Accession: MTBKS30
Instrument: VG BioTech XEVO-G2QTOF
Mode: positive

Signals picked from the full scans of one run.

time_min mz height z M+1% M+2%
3.41 175.059 4.3e2 - - -
3.41 145.025 3.9e2 - - -
3.41 145.030 3.7e2 - - -
3.41 130.048 2.4e2 - - -
3.41 377.089 1.5e2 - - -
3.43 210.160 1.8e2 - - -
3.44 186.953 1.5e2 - - -
3.44 603.215 1.5e2 - - -
3.48 211.132 4.7e2 - - -
3.48 119.085 4.1e2 - - -
3.48 121.102 3.1e2 - - -
3.48 612.170 2.9e2 - - -
3.48 147.078 2.4e2 - - -
3.48 427.165 2.3e2 - - -
3.48 145.050 1.8e2 - - -
3.48 549.248 1.1e2 - - -
3.50 233.085 4.1e2 - - -
3.50 165.122 2.9e2 - - -
3.50 183.100 1.6e2 - - -
3.54 130.965 3.5e2 - - -
3.54 707.175 2.5e2 - - -
3.54 605.256 1.7e2 - - -
3.54 393.052 1.2e2 - - -
3.55 249.112 2.0e2 - - -
3.55 133.101 1.9e2 - - -
3.55 371.154 1.6e2 - - -
3.55 678.242 1.6e2 - - -
3.55 643.173 1.1e2 - - -
3.56 338.094 4.4e2 - - -
3.56 176.150 2.0e2 - - -
3.56 519.153 1.1e2 - - -
3.58 338.101 4.6e2 - - -
3.58 734.311 2.6e2 - - -
3.58 171.993 1.4e2 - - -
3.59 345.136 1.8e2 - - -
3.59 534.196 1.7e2 - - -
3.59 709.183 1.6e2 - - -
3.59 109.101 1.4e2 - - -
3.59 627.162 1.4e2 - - -
3.59 641.154 1.2e2 - - -
3.61 709.203 3.8e2 - - -
3.61 342.141 2.6e2 - - -
3.61 523.199 1.5e2 - - -
3.62 419.170 3.7e2 - - -
3.62 625.176 3.3e2 - - -
3.62 225.152 2.7e2 - - -
3.62 504.189 2.7e2 1 20 -
3.62 781.239 2.4e2 - - -
3.62 1160.414 2.4e2 - - -
3.62 803.208 1.8e2 - - -
3.62 760.297 1.7e2 - - -
3.63 620.257 4.2e2 - - -
3.63 368.171 2.9e2 - - -
3.63 155.107 2.4e2 - - -
3.63 356.108 1.7e2 - - -
3.63 623.226 1.6e2 - - -
3.63 128.951 1.5e2 - - -
3.63 652.247 1.4e2 - - -
3.63 127.038 1.2e2 - - -
3.64 191.143 4.2e2 - - -
3.64 171.991 1.7e2 - - -
3.64 167.106 1.5e2 - - -
3.67 141.957 2.6e2 - - -
3.67 157.049 2.1e2 - - -
3.67 142.123 1.3e2 - - -
3.67 373.066 4.2e2 - - -
3.67 636.261 3.5e2 1 60 -
3.67 667.218 3.4e2 - - -
3.67 393.068 3.2e2 - - -
3.67 604.260 2.5e2 - - -
3.67 705.170 2.5e2 - - -
3.67 625.276 2.3e2 - - -
3.67 648.204 2.2e2 - - -
3.67 183.137 2.1e2 - - -
3.67 147.075 1.5e2 - - -
3.67 160.097 1.5e2 - - -
3.67 112.017 1.3e2 - - -
3.69 353.080 2.0e2 - - -
3.69 586.252 1.7e2 - - -
3.69 650.240 1.4e2 - - -
3.69 499.189 1.1e2 - - -
3.69 125.094 1.1e2 - - -
3.69 678.254 2.0e2 - - -
3.69 351.108 1.7e2 - - -
3.69 681.182 1.2e2 - - -
3.70 652.238 3.3e2 - - -
3.70 145.028 2.9e2 - - -
3.70 195.064 2.9e2 - - -
3.70 694.205 2.1e2 - - -
3.70 694.233 1.9e2 - - -
3.70 165.088 1.7e2 - - -
3.70 455.149 1.7e2 - - -
3.70 827.385 1.2e2 - - -
3.71 110.020 4.2e2 - - -
3.71 643.168 2.9e2 - - -
3.71 128.108 2.2e2 - - -
3.71 572.272 2.2e2 - - -
3.71 371.123 1.7e2 - - -
3.71 695.218 1.2e2 - - -
3.72 375.157 4.4e2 - - -
3.72 189.127 4.1e2 - - -
3.72 455.133 3.7e2 - - -
3.72 225.148 2.9e2 - - -
3.72 169.121 2.0e2 - - -
3.72 356.100 1.4e2 - - -
3.72 147.117 1.4e2 - - -
3.72 147.077 1.3e2 - - -
3.72 559.170 1.3e2 - - -
3.72 706.261 1.2e2 - - -
3.73 734.310 4.1e2 - - -
3.73 425.156 3.9e2 - - -
3.73 387.204 3.3e2 - - -
3.73 357.142 2.2e2 - - -
3.73 434.214 2.2e2 - - -
3.73 153.127 1.4e2 - - -
3.73 478.222 1.1e2 - - -
3.73 425.163 4.1e2 - - -
3.73 191.109 3.2e2 - - -
3.73 606.289 1.5e2 - - -
3.73 293.104 1.3e2 - - -
3.74 650.228 3.4e2 - - -
3.74 130.967 3.3e2 - - -
3.74 209.147 2.9e2 - - -
3.75 235.178 2.9e2 - - -
3.75 435.163 2.7e2 - - -
3.75 613.169 2.5e2 - - -
3.75 186.956 2.4e2 - - -
3.75 1058.403 1.5e2 - - -
3.75 151.113 1.2e2 - - -
3.76 355.110 3.7e2 - - -
3.76 127.039 3.6e2 - - -
3.76 145.050 3.5e2 - - -
3.76 163.060 3.3e2 - - -
3.76 137.097 2.9e2 - - -
3.76 406.180 2.1e2 - - -
3.76 365.136 1.8e2 - - -
3.80 179.109 1.4e2 - - -
3.80 549.176 1.1e2 - - -
3.81 517.136 4.3e2 - - -
3.81 518.137 3.2e2 - - -
3.81 606.263 1.5e2 - - -
3.81 183.099 1.2e2 - - -
3.83 372.209 2.7e2 - - -
3.83 852.300 2.3e2 - - -
3.83 654.251 1.6e2 - - -
3.83 602.225 1.5e2 - - -
3.86 227.117 4.6e2 - - -
3.86 602.246 3.9e2 - - -
3.86 648.274 2.8e2 - - -
3.86 1004.320 2.2e2 - - -
3.86 666.217 2.0e2 - - -
3.87 1002.317 4.3e2 - - -
3.89 1182.355 3.2e2 - - -
3.89 186.952 1.7e2 - - -
3.89 581.191 1.2e2 - - -
3.94 588.284 2.5e2 - - -
3.94 535.145 2.3e2 - - -
3.94 653.237 1.5e2 - - -
3.94 653.213 1.3e2 - - -
3.94 293.108 1.3e2 - - -
3.95 947.281 2.3e2 - - -
3.95 211.132 1.8e2 - - -
3.97 133.100 4.0e2 - - -
3.97 137.094 3.1e2 - - -
3.97 227.130 2.4e2 - - -
3.97 181.120 1.3e2 - - -
3.98 632.219 4.7e2 - - -
3.98 660.243 1.5e2 - - -
3.99 633.212 2.8e2 - - -
3.99 653.226 2.7e2 - - -
3.99 435.160 2.6e2 - - -
3.99 182.079 2.6e2 - - -
3.99 998.354 1.8e2 - - -
3.99 128.951 1.7e2 - - -
3.99 612.210 1.5e2 - - -
4.01 343.078 3.5e2 - - -
4.01 571.216 2.1e2 - - -
4.01 533.244 2.1e2 - - -
4.01 417.161 1.9e2 - - -
4.01 979.236 1.4e2 - - -
4.01 427.175 1.1e2 - - -
4.02 130.967 3.2e2 - - -
4.02 633.227 1.8e2 - - -
4.02 413.185 1.4e2 - - -
4.06 664.194 3.9e2 - - -
4.06 177.057 3.2e2 - - -
4.06 579.201 2.5e2 - - -
4.06 634.227 2.5e2 - - -
4.06 251.128 1.9e2 - - -
4.06 654.257 1.9e2 - - -
4.06 199.989 1.2e2 - - -
4.07 205.125 2.1e2 - - -
4.07 572.228 1.3e2 - - -
4.09 182.987 2.3e2 - - -
4.09 821.277 2.1e2 - - -
4.11 173.130 2.5e2 - - -
4.13 544.056 2.4e2 - - -
4.13 192.144 1.3e2 - - -
4.15 610.279 1.6e2 - - -
4.16 447.091 4.3e2 - - -
